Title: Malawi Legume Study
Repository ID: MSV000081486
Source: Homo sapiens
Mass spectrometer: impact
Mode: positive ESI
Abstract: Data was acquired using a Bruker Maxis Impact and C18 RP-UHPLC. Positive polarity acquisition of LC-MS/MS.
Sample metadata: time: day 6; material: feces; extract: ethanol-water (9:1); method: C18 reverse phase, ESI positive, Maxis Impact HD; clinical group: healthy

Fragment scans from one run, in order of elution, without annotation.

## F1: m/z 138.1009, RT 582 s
81.0408	6
96.0545	6
98.0706	8
110.0763	7
121.0757	5
122.0958	7
138.1033	100

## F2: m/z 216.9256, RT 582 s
80.9467	100
82.9434	49
90.9743	30
120.9875	24
134.0722	21
135.0915	22
136.0567	42
159.0542	19

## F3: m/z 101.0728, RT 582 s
83.0855	10
101.0714	100

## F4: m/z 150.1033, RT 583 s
80.9386	6
80.9509	5
89.0587	11
91.0552	7
93.0710	8
109.0774	7
124.9605	6
133.0702	8
134.0762	8
150.1013	100

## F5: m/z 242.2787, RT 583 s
85.1073	78
90.9818	50
111.1149	43
143.0602	44
172.9801	37
173.1250	52
173.9931	94
184.8891	100
184.9781	56
185.1086	43
195.1092	50
213.9790	37
214.9918	52
226.1861	39

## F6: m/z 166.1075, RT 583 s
84.0447	4
85.0483	3
102.0156	4
107.0600	6
108.0087	2
108.0577	2
122.0933	2
123.0846	3
124.0879	100
125.0747	13
125.0937	5
137.0987	2
148.0880	10
151.1126	3

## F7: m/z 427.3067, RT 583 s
90.9743	14
109.1015	6
125.9892	6
158.9685	9
226.9499	20
229.0827	5
285.1218	6
292.1558	9
295.1431	7
337.2059	6
425.1004	6
425.2940	6
425.3490	6
427.3035	100

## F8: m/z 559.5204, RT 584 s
82.9365	6
87.0451	14
90.9758	7
191.0156	6
226.9551	9
261.1785	6
405.9330	6
516.3216	9
557.2936	8
557.3310	7
557.3700	10
557.4072	9
557.4797	10
559.5184	100

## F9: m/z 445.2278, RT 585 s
90.9783	13
152.9649	13
162.9943	15
212.2389	12
226.9539	23
263.9567	26
283.0465	11
308.1240	13
331.9467	10
335.0958	10
375.1911	9
399.2303	17
443.2557	29
443.3386	100

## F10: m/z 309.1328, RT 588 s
107.9748	13
162.9072	10
171.0321	10
172.9830	10
213.9868	13
217.0075	12
221.1796	10
237.0034	12
241.0586	14
251.0949	11
261.7866	11
270.2737	11
307.1572	29
309.1324	100

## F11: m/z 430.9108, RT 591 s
90.9790	21
104.0297	6
158.9643	40
159.9647	5
226.9509	100
235.9669	8
294.9357	7
295.8911	7
311.3011	6
365.0238	8
383.1224	5
428.3063	25
429.2392	12
429.2881	35

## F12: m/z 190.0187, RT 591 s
87.0203	8
87.9801	38
104.0087	100
105.0028	24
107.0566	6
108.0637	8
122.0199	11
122.0810	7
125.0503	9
125.0695	8
146.0763	14
147.0145	26
159.0913	8
190.0207	10

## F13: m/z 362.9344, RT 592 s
79.0531	10
90.9773	100
158.9645	67
163.0034	10
173.9885	10
226.9148	15
226.9518	72
233.0410	9
267.1260	9
295.8188	7
298.9764	8
304.9943	8
361.1343	10
361.1792	8

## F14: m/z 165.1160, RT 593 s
80.9476	3
83.0589	7
84.0425	3
110.0704	3
122.0579	3
124.0872	100
125.0850	12
147.0868	2
147.9393	3
148.0865	26
149.0669	3
150.1175	4

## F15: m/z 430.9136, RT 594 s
90.9751	18
151.0121	6
158.9657	31
170.0369	5
171.9578	5
216.9222	5
226.9542	100
313.1949	5
328.0955	5
428.2079	5
428.2650	11
428.3075	28
429.2815	16
429.3132	23

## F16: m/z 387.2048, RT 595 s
89.0613	13
105.0023	14
158.9804	14
163.0023	15
169.0331	32
213.9826	19
217.0878	15
252.8780	14
253.0848	13
285.1830	14
341.1947	33
379.0237	15
385.2553	100
385.2865	51

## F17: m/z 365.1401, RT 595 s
90.9767	25
158.9651	32
162.9964	4
170.0389	8
179.1081	4
226.9519	51
227.9487	6
294.9790	5
298.0318	5
298.9717	5
301.0145	4
306.1471	5
363.2508	5
365.1366	100

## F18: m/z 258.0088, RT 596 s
87.9773	22
90.9766	100
104.0090	11
122.0214	7
131.0580	8
135.0911	7
147.9927	9
161.0953	7
181.0984	8
190.0192	18
191.0232	7
208.8957	8
217.1682	14
241.2728	7

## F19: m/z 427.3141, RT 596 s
90.9776	100
101.0700	22
104.0118	21
133.0934	23
135.0042	21
158.9641	46
190.0188	23
226.9523	93
244.0938	22
295.1604	34
366.2167	23
425.1577	30
425.2124	36
425.2841	40

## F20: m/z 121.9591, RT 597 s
82.0557	100

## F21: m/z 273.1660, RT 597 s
81.0703	12
97.0775	11
124.0885	10
148.0828	11
149.0705	10
189.1197	16
214.0551	12
214.1003	18
229.1295	10
230.1416	100
231.1141	11
231.1442	25
271.1565	13
271.2806	15

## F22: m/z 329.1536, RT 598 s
87.9792	6
90.9757	32
91.0597	6
124.0869	8
158.9623	11
191.0201	7
192.0296	6
198.2190	6
207.1203	8
255.0795	7
272.0876	7
311.0391	6
327.1679	7
329.1555	100

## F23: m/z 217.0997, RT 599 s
80.9478	100
90.9774	67
147.9956	27
148.1013	28
148.9353	29
157.0298	26
160.1107	18
176.1154	27
200.1136	28

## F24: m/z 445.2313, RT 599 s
124.0950	19
158.9659	12
172.9774	12
233.0220	20
255.1202	22
263.9583	41
298.0133	17
309.1077	12
311.1106	13
331.9379	37
341.2003	16
399.2244	14
443.2196	35
443.3325	100

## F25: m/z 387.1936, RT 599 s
80.9466	10
90.9702	9
105.0016	9
115.0767	6
121.0260	6
169.0345	26
216.9275	11
234.0378	8
235.1315	6
327.2180	8
341.1968	18
385.2532	37
385.2788	17
387.1973	100

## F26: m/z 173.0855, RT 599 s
117.0416	20
130.0249	21
130.0600	100
133.0617	19
141.9875	19
160.1041	22

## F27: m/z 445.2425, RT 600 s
183.9064	5
195.9777	6
197.0857	7
215.9948	4
233.0219	5
251.1250	5
252.8820	5
263.9514	6
303.1948	5
331.9259	6
341.1890	5
443.2492	9
443.3366	47
445.2428	100

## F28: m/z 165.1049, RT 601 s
83.0592	8
84.0417	4
107.0671	4
123.0912	11
123.8401	4
124.0864	100
125.0713	9
125.0876	8
147.0522	4
147.0909	5
148.0833	12
149.0704	5
149.8888	4

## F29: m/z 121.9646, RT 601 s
82.0656	9
95.0613	8
103.9557	7
121.9644	100

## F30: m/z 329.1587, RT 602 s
90.9742	16
124.0860	7
149.0621	8
158.9673	18
207.1345	15
211.8905	6
224.1143	8
242.9865	10
246.1194	10
251.0121	7
263.1007	6
327.1428	11
327.2447	8
329.1565	100

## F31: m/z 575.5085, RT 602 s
95.0868	22
123.0433	21
137.0943	25
170.0285	42
172.9811	20
263.1331	22
317.8704	33
343.2231	21
352.2360	26
380.2876	22
390.9742	21
457.2864	21
573.3713	100
573.4994	44

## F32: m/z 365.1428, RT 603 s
90.9771	40
125.0868	5
151.0949	4
152.9659	5
158.9636	20
160.9803	4
189.9704	5
226.9549	26
237.1310	4
305.1706	4
363.1425	6
363.2112	10
363.2746	5
365.1381	100

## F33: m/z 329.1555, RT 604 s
90.9774	17
137.0584	11
149.0636	7
158.9669	18
181.0854	14
184.9734	7
197.0862	6
207.1113	10
261.0701	7
270.1042	6
283.1518	7
287.0988	7
327.1396	6
329.1567	100

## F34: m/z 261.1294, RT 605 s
90.9760	27
126.0277	19
137.1073	7
158.9701	5
160.0640	9
180.0640	14
187.1170	8
259.1029	5
261.1310	100

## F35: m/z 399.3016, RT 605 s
90.9779	62
123.0438	100
158.9629	45
172.9747	40
197.0784	42
209.1116	51
231.0556	51
252.0087	64
255.0134	49
263.0474	42
303.9487	45
304.8307	67
337.1159	44
343.2174	42

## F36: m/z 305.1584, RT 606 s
147.0096	7
152.0086	8
168.0361	12
169.0363	9
170.0231	15
190.0213	44
191.0178	10
212.2387	11
226.1107	9
258.0029	8
258.9973	8
289.0855	7
303.3141	8
305.1571	100

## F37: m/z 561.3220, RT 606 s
151.0011	9
158.9666	8
226.9534	9
227.9576	6
233.0252	13
258.9918	6
263.2374	7
352.8970	6
368.9552	7
515.3126	13
559.0864	6
559.3799	91
559.5161	58
561.3226	100

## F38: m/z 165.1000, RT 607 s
83.0636	5
124.0874	100
125.0708	5
125.0860	7
126.1071	2
147.0869	5
148.0849	13

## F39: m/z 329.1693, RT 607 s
90.9582	44
90.9769	100
105.0019	21
137.0571	40
158.9610	58
159.9657	36
190.0260	26
191.0117	24
197.0683	28
207.1214	37
213.9715	23
255.1288	23
263.9609	31
284.1338	22

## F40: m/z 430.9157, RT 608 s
87.9762	7
90.9758	29
158.9627	14
184.8904	9
223.1344	8
226.9524	100
227.9523	13
242.9431	6
295.9005	11
302.1410	7
332.9486	7
428.3134	15
429.2836	46
429.3151	19

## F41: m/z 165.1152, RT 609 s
83.0609	4
84.0450	3
107.0575	5
120.0731	5
123.0901	5
124.0874	100
125.0692	10
125.0835	21
126.0656	4
137.1038	3
148.0890	14
149.0678	4
163.1071	3
165.1113	30

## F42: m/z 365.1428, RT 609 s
90.9781	49
158.9636	34
185.8892	5
226.9534	53
227.9548	5
228.0589	5
250.9713	4
254.1580	5
294.9363	4
295.0099	5
298.9715	6
363.1686	5
363.2256	6
365.1381	100

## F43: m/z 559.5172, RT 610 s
81.0307	10
90.9751	21
100.1133	12
169.0269	14
190.0215	17
191.0156	11
216.9130	13
271.1665	12
285.9583	10
337.0988	15
457.2814	21
515.3121	12
539.4538	13
559.5241	100

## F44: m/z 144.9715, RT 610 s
85.0399	3
121.9662	100
123.9665	9
131.9615	11
133.9610	2

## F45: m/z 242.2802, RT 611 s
145.0756	6
173.0170	6
174.0069	5
175.1050	4
242.2834	100

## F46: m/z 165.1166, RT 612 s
82.0687	5
123.0906	3
124.0869	100
125.0837	13
126.0883	3
148.0828	12
149.0856	4
150.1044	3

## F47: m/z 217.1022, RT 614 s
80.9486	18
81.0720	2
90.9757	11
128.0636	2
160.1168	2
181.1137	2
199.1866	2
200.0809	2
201.1192	2
217.1050	100

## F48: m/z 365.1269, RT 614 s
90.9763	100
132.0030	10
158.9630	42
195.9706	15
221.1167	12
226.9522	62
228.9632	13
249.1164	10
282.1396	13
295.1536	13
308.1549	21
309.1859	15
362.7588	12
363.1441	10

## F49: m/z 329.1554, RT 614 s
90.9769	18
137.0476	5
148.0089	4
149.0615	8
158.9634	10
184.8927	4
191.0211	7
207.1246	15
253.1057	4
263.9000	4
263.9398	5
283.2758	4
327.1449	4
329.1574	100

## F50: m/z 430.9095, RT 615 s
77.9572	5
90.9741	25
91.9793	5
158.9704	9
160.9689	5
226.9518	100
227.9629	5
235.9126	5
306.0117	5
354.1626	6
362.9199	8
364.9175	5
428.3124	12
429.2774	38

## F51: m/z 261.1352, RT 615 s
90.9649	4
90.9787	13
91.9812	3
126.0284	15
133.0502	3
148.0149	4
148.0923	3
158.9680	6
162.0966	4
171.0672	5
202.1448	4
233.0529	4
259.2063	4
261.1318	100

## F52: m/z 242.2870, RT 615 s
87.9760	7
106.9501	8
107.9720	7
151.9799	5
195.9744	15
201.1060	5
225.1187	6
228.1482	8
239.8692	7
242.2847	100

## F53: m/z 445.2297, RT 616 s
124.0827	8
179.0518	8
195.9726	13
242.0477	10
243.9356	11
263.9608	10
277.0357	8
331.9482	14
332.9433	9
353.2342	13
399.2402	33
403.1909	8
443.2206	18
443.3345	100

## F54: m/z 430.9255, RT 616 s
90.9772	60
158.9641	35
226.9232	9
226.9521	100
227.9721	10
305.7999	7
362.9016	9
365.1335	7
381.9628	7
385.2537	7
428.2395	8
428.3133	21
429.2316	19
429.2860	58

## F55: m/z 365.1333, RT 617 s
90.9764	18
91.9796	7
158.9641	32
162.9947	3
219.1007	3
226.9522	48
243.1056	3
294.9495	3
295.1037	4
339.2312	3
363.1803	7
363.2391	4
363.3051	3
365.1359	100

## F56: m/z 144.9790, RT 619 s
85.0050	2
85.0438	3
103.9547	3
121.9665	100
123.9641	6
131.9633	15

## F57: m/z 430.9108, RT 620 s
90.9761	10
158.9434	4
158.9667	12
216.9221	5
226.9525	100
281.2156	4
295.1526	7
295.8953	5
404.2483	4
428.3112	9
429.2184	6
429.2854	21
429.3205	13
429.3893	5

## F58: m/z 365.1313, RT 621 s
90.9760	75
91.9771	14
107.9673	13
158.9620	89
169.0355	10
189.9050	20
209.0765	16
226.9523	100
229.0029	12
231.1467	13
279.1517	10
298.9895	18
299.1225	11
363.1804	38

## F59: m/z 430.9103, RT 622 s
82.9458	6
90.9777	24
101.0701	5
158.9666	23
226.8922	5
226.9523	100
229.0798	4
320.8610	4
348.9774	5
353.1988	5
370.2943	4
375.3293	5
428.3046	19
429.2881	28

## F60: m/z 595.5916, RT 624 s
158.9666	11
195.9714	20
196.9752	12
226.9519	29
235.9646	23
236.9719	12
263.9642	19
331.9430	24
368.9482	78
408.9509	11
504.9293	100
505.9333	11
593.3060	11
593.3658	12

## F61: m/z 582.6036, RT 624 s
195.9712	23
263.9632	21
281.1398	9
281.2967	16
282.2800	100
283.2888	19
299.3116	19
312.2488	10
326.9933	9
331.9483	12
399.9420	18
401.9366	11
537.5281	15
538.5265	16

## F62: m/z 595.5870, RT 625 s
158.9649	26
195.9756	25
226.9497	35
235.9632	14
263.9606	31
282.2900	11
362.9294	15
368.9526	33
386.9604	19
436.9346	19
504.9272	100
505.9265	17
593.3113	10
593.4833	9

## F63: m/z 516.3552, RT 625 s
86.1051	15
170.0403	17
195.9683	49
223.1031	15
226.9528	18
256.2583	18
263.9604	32
284.0047	16
347.1100	18
377.8358	18
399.9347	54
513.2556	19
513.5275	16
516.3624	100

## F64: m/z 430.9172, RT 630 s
90.9778	47
158.9621	14
216.9269	6
226.9518	100
227.9561	7
234.0139	5
259.0099	5
260.9309	7
301.1035	6
311.2863	5
362.9321	9
412.1341	6
428.3170	24
429.2826	37

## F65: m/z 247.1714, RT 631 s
83.0601	5
107.0596	7
124.0867	100
125.0941	14
148.0907	21
188.1193	11
204.0960	5
205.1053	7
206.1364	7
228.2272	9

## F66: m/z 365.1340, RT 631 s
90.9761	45
137.0585	10
158.9621	32
163.0013	6
223.0864	5
226.9509	30
227.9521	5
230.9728	5
285.0595	6
295.1111	8
299.0012	7
363.1704	7
363.2419	6
365.1357	100
